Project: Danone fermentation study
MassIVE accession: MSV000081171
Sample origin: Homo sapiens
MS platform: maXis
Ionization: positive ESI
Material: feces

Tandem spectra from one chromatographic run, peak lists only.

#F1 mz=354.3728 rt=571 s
354.3726 999
161.1122 40
261.7077 34
336.3601 30
338.2578 29
351.1883 28
298.3078 26
324.3628 26
284.2870 23
310.3162 22
337.0331 22
285.2996 20
143.9839 19
271.1337 17
296.2989 17

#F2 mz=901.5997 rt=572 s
901.5989 999
899.6199 332
899.1238 329
87.0432 88
879.0999 60
203.1290 45
878.5922 44
897.6476 40
879.5950 35
117.0900 26
880.0914 22
899.9580 20
417.2461 19
175.1326 19
898.1522 19
898.6431 19
899.5474 17
345.2322 17
200.1211 15
475.2860 14
258.1706 14
855.5906 14
341.1919 13
850.0745 13
898.9474 13
115.0744 12
233.1728 12
815.5676 12
899.2793 11
842.9315 11
841.5767 11
747.5162 11
898.2669 10
899.4890 10
649.4164 10
857.0950 10

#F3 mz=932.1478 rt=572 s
932.1485 999
929.6740 156
929.1630 149
930.6311 122
930.1708 101
117.0903 55
928.6537 22
795.5342 21
175.1363 20
853.5975 18
505.3170 17
622.4069 17
912.6362 17
880.9443 17
679.4602 16
738.5110 16
621.4090 16
927.7183 15
881.6060 14
87.0420 14
903.1207 12
115.0736 12
233.1723 12
331.2054 11
879.2706 11
927.6674 11
206.1284 11
843.9649 11
929.9692 11
564.3648 10
880.6151 10
737.5067 10
99.0810 10
881.2761 10
880.2654 10
215.1544 10

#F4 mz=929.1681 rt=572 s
929.1666 999
447.2972 190
117.0884 186
175.1345 140
563.3737 124
737.5024 116
99.0802 112
679.4568 98
926.6706 95
843.5460 86
925.7321 77
233.1749 75
853.5971 75
927.1776 75
795.5425 70
621.3958 69
621.4276 69
738.5062 65
81.0289 63
186.1239 61
735.4891 61
927.6382 58
545.3594 57
921.6672 57
389.2571 55
561.3781 55
739.5010 52
525.3485 51
622.4213 51
680.4496 49
719.5113 49
159.1385 48
331.2126 48
911.6297 48

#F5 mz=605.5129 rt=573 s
605.5132 999
319.1888 204
603.4555 175
323.2571 151
603.4859 136
603.4090 132
87.0423 42
267.1716 34
321.2402 33
108.0870 30
117.0941 28
175.1302 22
603.9174 21
324.2619 20
317.1669 19
602.4797 19
365.1404 19
215.1566 17
229.1429 17
231.1622 17
147.1258 17
305.2625 17
603.1923 17
204.1511 16
178.9819 15
248.1651 15
97.0984 15
244.1593 15
306.2485 15
321.2006 15
145.0877 14
293.2466 14
173.0140 14
436.0002 14
581.9253 14
510.7917 13

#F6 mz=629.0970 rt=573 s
629.0963 999
317.1713 92
117.0902 69
215.1478 62
175.1332 52
625.4833 50
186.1224 48
627.4675 40
157.1231 40
389.2526 40
627.5049 40
563.3746 37
244.1550 37
505.3423 37
267.1839 36
305.8723 36
325.2116 33
233.1699 29
467.3169 29
626.5182 29
81.0310 27
331.2034 26
503.3192 25
627.4214 24

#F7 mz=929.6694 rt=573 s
929.6716 999
117.0896 299
175.1323 283
679.4617 270
563.3743 221
621.4241 201
927.6644 169
926.7009 161
99.0793 156
737.5002 146
505.3305 129
233.1693 128
795.5522 118
564.3780 113
927.1915 101
928.1537 101
926.1977 100
447.2941 95
389.2512 87
681.4659 83
738.4979 83
926.6011 79
880.2888 76
853.5967 73
390.2499 70
622.4362 69
87.0435 68
796.5410 68
545.3610 67
365.1396 65
157.1201 61
911.6288 60

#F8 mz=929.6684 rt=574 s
929.6690 999
117.0923 207
737.5003 198
175.1332 193
621.4196 170
928.1666 169
795.5466 164
233.1768 162
911.6347 151
563.3826 149
853.5871 140
926.7051 130
505.3315 119
679.4631 115
927.1864 105
506.3387 91
186.1308 90
447.2895 84
738.5095 84
880.6174 83
796.5445 81
115.0768 78
927.6913 69
313.2008 64
925.1575 64
927.6297 64
99.0806 60
244.1627 59
118.0949 57
337.1067 56
735.4881 56
473.8507 55
389.2596 54

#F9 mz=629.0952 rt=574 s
629.0961 999
317.1694 119
117.0895 87
247.8280 67
389.2531 57
626.4961 56
627.4625 56
627.4956 47
267.1765 46
621.4259 45
625.5040 44
215.1424 40
563.3754 40
233.1759 38
157.1041 35
318.1744 34
244.1652 34
186.1213 31
81.0302 31
344.9027 31
505.3300 29
331.2261 26
627.1093 26
447.3013 23
626.3967 21
175.1355 20
305.8672 20
306.2052 20

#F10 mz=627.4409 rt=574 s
317.1740 999
215.1476 580
625.4985 566
117.0877 379
247.8278 340
244.1665 300
325.2177 280
447.2842 280
186.1239 255
248.1671 255
563.3699 230
389.2489 218
233.1742 207
625.3730 207
183.1003 203
305.8787 193
318.1736 178
467.3140 172
99.0798 160
621.4235 160
267.1776 158
547.3571 147
295.1950 145
81.0282 135

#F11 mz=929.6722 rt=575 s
929.6666 999
679.4626 206
737.4991 177
927.1924 173
117.0919 168
795.5488 135
175.1338 118
927.7054 118
853.5828 106
505.3351 94
215.1446 91
927.6456 89
796.5437 85
680.4618 76
447.2880 74
792.5994 73
302.2073 72
621.4267 70
389.2605 68
563.3652 68
157.1233 67
233.1733 66
926.6861 65
255.1553 64
911.6329 64
273.2026 61
331.2150 59
928.1446 59
115.0779 58
925.6908 58
845.0823 56
99.0792 55
912.6352 53
197.1133 52
920.6375 51

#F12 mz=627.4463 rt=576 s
317.1721 999
625.4902 513
186.1236 327
215.1437 290
117.0926 240
625.3751 221
467.3091 202
295.1888 198
503.3251 172
621.4229 162
175.1353 156
318.1731 153
233.1768 142
505.3313 137
457.2006 132
513.2532 130
305.8720 119
81.0328 118
363.9129 114
286.8498 105
447.2846 105
389.2572 102
101.0972 100
403.2778 100

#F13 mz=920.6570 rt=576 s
175.1307 999
244.1677 990
273.1861 983
117.0892 920
215.1440 640
233.1761 575
302.2077 544
99.0811 537
101.0951 503
87.0448 437
917.6257 428
331.2316 396
916.6185 355
186.1227 348
563.3702 328
737.5014 318
917.1255 303
418.2965 273
679.4651 269
389.2530 264
505.3441 253
302.7105 241
157.1229 237
853.5860 234
621.4254 230
795.5392 230
789.9953 218
360.7454 195
291.2177 187
918.1353 180
115.0744 175
796.5399 173
503.3242 171
476.8376 166
476.3446 157
564.3732 157

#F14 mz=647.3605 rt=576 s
337.1042 999
338.1071 134
645.5120 119
645.4736 106
644.4932 78
87.0418 48
361.2242 41
645.1130 41
582.6941 36
337.0537 31
359.2121 31
333.2022 29
478.6826 29
186.1202 28
280.2739 28
453.2840 27
175.1393 26
218.0530 26
480.2940 26
525.8423 26
83.0847 25
349.2038 25
554.3670 24
205.7959 23
241.1932 23
283.2495 23
81.0711 22
179.1156 22
627.5347 22
627.7624 22

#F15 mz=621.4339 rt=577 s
619.3722 999
186.1233 452
619.4308 413
409.2679 349
619.4969 349
117.0899 327
267.1766 281
244.1672 279
233.1744 274
81.0289 219
247.8334 215
389.2475 196
496.3183 176
563.3715 163
445.2778 156
603.4123 149
302.2039 147
618.7532 140
513.2533 134
619.0930 130
505.3242 127
564.3844 114
579.3206 110
313.1950 108
618.4706 108
137.1081 107
448.2935 105
115.0763 99
447.2991 97
467.8164 95
371.7565 88
99.0786 86
438.2875 84

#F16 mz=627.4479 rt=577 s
317.1731 999
625.5005 481
389.2543 250
247.8277 240
563.3813 240
447.2921 189
117.0901 185
81.0288 176
621.4115 163
186.1301 160
273.1889 158
302.2053 124
623.8599 122
625.4041 121
233.1716 114
331.2024 111
325.2238 109
295.1886 108
313.1997 106
215.1460 104
467.3123 103
137.1096 101
267.1772 90
115.0752 85

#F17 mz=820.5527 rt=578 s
820.5566 999
818.5822 338
818.0726 329
157.1210 171
764.5320 132
817.5936 121
817.0667 95
764.2001 90
798.0610 83
816.5645 65
765.2017 63
769.0278 61
235.1587 53
204.1516 49
485.3546 49
99.0801 48
353.2340 47
264.1781 46
322.7217 43
797.5471 43
115.0761 38
206.1415 38
817.5359 38
117.0894 38
215.1636 37
371.2380 36
253.1417 36
291.2191 36
818.7385 35
158.1271 33
176.0714 33
349.2639 32
764.8566 32
338.1103 29
818.6883 29
686.1935 28

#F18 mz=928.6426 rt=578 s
447.2931 999
795.5426 896
679.4531 866
563.3721 763
928.6381 738
87.0428 709
505.3412 689
907.6087 669
186.1219 566
737.4965 561
911.6191 463
925.6786 438
175.1320 433
448.2943 433
389.2455 428
926.1622 394
926.6943 394
157.1234 359
313.2039 359
213.1099 340
197.1106 305
623.4220 300
738.4847 295
854.5981 295
902.6319 295
925.6319 290
853.5882 285
115.0754 271
908.1170 271
233.1721 266
117.0891 256
835.5614 246

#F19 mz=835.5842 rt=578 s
835.5746 999
157.1224 244
117.0890 214
833.5991 160
563.3761 159
467.3139 134
273.1854 133
115.0748 116
833.0927 113
175.1299 106
679.4600 103
247.8290 96
505.3356 94
101.0969 92
795.5488 85
438.2908 81
326.2246 79
525.3601 79
612.4382 79
215.1458 78
447.2966 76
496.8330 76
613.4166 75
783.8731 74
380.7507 71
757.0039 71
641.9469 70
583.3995 68
793.5471 68
832.1385 68
305.8690 65
313.1931 65
437.2872 65
553.3578 65

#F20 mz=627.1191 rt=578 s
625.5009 999
317.1713 601
186.1240 364
467.8105 312
305.8791 289
99.0806 273
409.2661 253
389.2513 242
117.0893 224
233.1748 197
621.4207 194
247.8308 179
337.1039 167
563.3770 163
175.1347 160
313.2048 154
625.3920 154
438.2871 149
447.3025 149
267.8509 142
81.0283 140
287.2039 138
505.3448 136
157.1021 133
371.2383 129
516.3417 124
267.1813 122

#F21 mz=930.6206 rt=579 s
930.6246 999
928.6424 319
928.1508 246
908.1210 156
87.0433 143
907.6171 98
795.5469 84
926.6797 71
908.6226 69
447.2992 68
622.4117 67
505.3376 58
448.2999 57
117.0919 55
737.4949 55
927.1789 50
927.6765 49
316.2082 42
679.4636 42
911.6185 42
175.1325 41
261.1681 40
203.1302 38
157.1193 36
927.6255 36
331.2282 35
621.4173 35
920.6426 35
81.0273 34
880.9514 34
313.2021 32
851.5800 32
99.0793 31
927.9843 31
233.1815 28
267.1631 28

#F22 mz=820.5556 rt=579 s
820.5560 999
818.5814 435
818.0725 278
764.5369 173
764.8698 153
797.5425 145
99.0803 118
157.1237 112
816.6181 70
798.0688 67
817.5711 65
264.1840 64
651.4998 60
768.5281 58
798.5455 56
117.0893 54
817.0699 51
337.1102 49
764.1903 48
798.5807 44
504.3118 43
817.7822 42
662.4631 41
429.3010 40
200.1207 39
363.9297 39
254.1169 38
603.4057 37
650.0739 37
799.0668 37
429.2743 36
145.0879 35
485.3683 35

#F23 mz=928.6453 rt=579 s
928.6451 999
87.0432 540
908.1179 431
907.6262 391
926.1790 312
926.6701 312
925.6712 284
737.5085 274
447.2955 247
117.0901 219
563.3800 205
908.6235 186
337.1002 165
244.1664 163
261.1715 158
81.0291 152
621.4220 152
679.4518 152
175.1356 144
796.5374 142
844.5609 137
505.3415 135
853.5781 131
313.2039 126
661.4514 121
429.2848 112
795.5809 112
99.0813 109
341.1977 107
926.0276 103
371.2478 98
197.1085 96
924.1362 91
302.7108 88
795.5325 86

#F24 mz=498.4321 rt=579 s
495.5702 999
498.4303 981
496.5749 199
495.3305 78
111.1160 77
483.4270 62
457.2811 60
142.9411 57
495.2837 56
86.0612 51
123.0837 51
494.5617 50
450.2608 48
453.5297 48
496.3327 48
109.0676 47
114.0568 47
382.9738 47
495.4282 45
381.2761 44
440.4193 44
270.3165 41
273.1990 39
406.0301 39
482.4393 39
201.0047 38
324.1629 38
454.8788 38
214.1496 36
133.1040 35
261.1591 35
174.1379 32
288.9854 32
423.3473 32
426.4004 32
455.1252 32

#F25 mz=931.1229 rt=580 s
931.1220 999
929.1517 363
928.6429 341
928.1442 326
87.0435 122
907.6138 82
908.1168 53
927.6537 42
117.0917 42
563.3762 39
679.4578 35
621.4189 34
879.5964 25
929.3314 22
927.7215 22
737.5008 22
115.0760 21
389.2568 21
853.5876 21
233.1716 20
878.5995 20
175.1363 20
533.3343 20
927.1954 19
447.2794 19
200.1240 17
908.6232 17
793.5367 17
926.6689 17
157.1229 16
928.9880 16
429.2810 16
475.2780 16
764.5272 16
880.9538 15
101.0983 15

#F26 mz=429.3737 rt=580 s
429.3745 999
165.0894 561
427.3042 406
177.0888 95
166.0959 88
191.1043 86
163.1091 58
164.0838 52
205.1217 51
175.0746 49
247.1626 47
175.1116 46
149.0938 43
219.1449 43
137.0973 40
138.0988 35
220.1426 35
188.1157 31
201.1251 31
342.3136 31
121.0628 30
201.9560 30
103.9197 29
177.1228 29
305.2592 29
133.0867 25
155.8547 24
343.8747 24
235.0909 23
161.1397 22
248.0554 22
164.0495 21
191.1419 21
233.1546 21
289.1800 20
427.2014 19

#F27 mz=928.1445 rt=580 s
928.1484 999
87.0427 610
908.1176 521
925.6572 334
175.1321 250
117.0914 234
907.6125 230
203.1254 190
505.3382 165
908.6235 163
337.1017 141
679.4520 131
795.5433 119
81.0296 108
229.1436 106
621.4103 104
926.1599 102
619.4024 89
737.4960 87
909.6242 84
924.7213 82
853.5892 81
417.2391 79
227.1242 77
924.3679 77
88.0470 72
878.5760 72
255.1561 70
911.6422 70
157.1076 68
880.6203 67

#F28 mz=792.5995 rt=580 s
792.5983 999
747.4761 61
623.4662 46
789.5635 46
482.3115 40
788.5933 40
789.0692 37
447.3199 34
748.4888 34
101.0723 32
87.0408 31
211.0916 31
117.0925 29
119.0867 27
311.2980 25
99.0777 24
488.3199 23
769.5356 23
284.8732 23
483.2777 23
89.0566 22
165.1304 22
725.5403 22
287.3226 22
290.7293 22
483.3100 21
245.1833 20
629.4337 20
130.1614 20
203.1261 20
789.3877 20
790.6055 20
460.8916 19
623.3734 19
788.5120 19
291.2185 19

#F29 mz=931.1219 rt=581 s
931.1202 999
928.6484 279
929.1579 207
928.1471 183
87.0429 109
908.1171 96
907.6237 88
908.6241 43
203.1270 33
927.6682 32
145.0842 32
909.1392 30
81.0311 29
316.2020 28
880.2781 28
909.6172 27
880.9390 27
200.1249 22
879.0944 20
679.4628 18
738.5130 18
117.0916 17
929.5191 16
175.1356 15
387.2387 15
881.5831 15
233.1761 14
573.3661 14
418.2494 14
880.6038 14
157.1025 14
926.6648 13
927.8578 13
88.0446 13
467.3389 12
505.3426 12

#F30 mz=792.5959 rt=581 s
792.5980 999
790.5775 72
175.1241 68
117.0916 61
788.5574 58
735.5120 56
789.5563 49
175.1008 43
261.1695 43
624.4706 42
237.1053 41
454.9962 41
233.1736 40
479.3346 40
787.0439 39
790.0797 39
99.0799 38
358.8189 38
125.0947 37
507.1082 37
315.2051 36
789.4457 36
133.1075 35
202.0494 35
498.3719 35
757.0702 35
189.0869 33
302.1592 33
186.1229 32
265.1659 32
293.1743 32
511.3450 32
571.1448 32
586.3882 31
592.5256 31
764.1954 30
